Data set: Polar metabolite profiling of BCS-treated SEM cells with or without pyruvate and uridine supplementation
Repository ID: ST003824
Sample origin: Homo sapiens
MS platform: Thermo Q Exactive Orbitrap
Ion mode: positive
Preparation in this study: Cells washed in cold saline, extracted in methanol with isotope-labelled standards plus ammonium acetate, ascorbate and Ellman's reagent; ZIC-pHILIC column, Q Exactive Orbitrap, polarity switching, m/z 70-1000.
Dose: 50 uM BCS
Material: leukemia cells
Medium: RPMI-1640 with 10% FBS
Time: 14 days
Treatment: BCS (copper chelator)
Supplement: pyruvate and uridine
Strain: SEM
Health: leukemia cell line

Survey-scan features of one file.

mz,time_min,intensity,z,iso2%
172.133,19.26,1.2e5,-,-
290.883,19.26,1.1e5,-,-
79.021,19.26,7.2e4,-,-
152.128,19.26,7.0e4,-,-
356.854,19.26,5.3e4,-,-
234.917,19.34,1.5e5,-,-
228.195,19.49,1.7e5,-,-
239.148,19.49,1.2e5,-,-
139.018,19.49,1.1e5,-,-
191.127,19.49,6.9e4,-,-
168.946,19.52,1.1e5,-,-
202.922,19.52,8.6e4,-,-
161.165,19.52,7.5e4,-,-
340.880,19.52,4.7e4,-,-
139.050,19.52,4.3e4,-,-
148.097,19.52,4.1e4,-,-
226.180,19.55,1.3e5,-,-
274.910,19.55,1.0e5,-,-
190.050,19.55,5.8e4,-,-
182.165,19.55,4.4e4,-,-
162.929,19.55,4.4e4,-,-
239.139,19.60,2.2e5,-,-
104.070,19.60,1.1e5,-,-
309.226,19.60,8.7e4,-,-
250.987,19.60,5.8e4,-,-
169.122,19.60,5.4e4,-,-
223.063,19.60,5.2e4,-,-
222.112,19.60,4.4e4,-,-
143.106,19.60,4.3e4,-,-
184.181,19.62,1.2e5,-,-
202.180,19.62,6.8e4,-,-
186.944,19.62,6.2e4,-,-
241.154,19.62,4.9e4,-,-
219.982,19.62,4.3e4,-,-
218.948,19.65,6.3e4,-,-
164.067,19.68,1.3e5,-,-
173.081,19.68,1.2e5,-,-
213.098,19.68,1.1e5,-,-
181.122,19.70,4.5e4,-,-
97.991,19.73,1.0e5,-,-
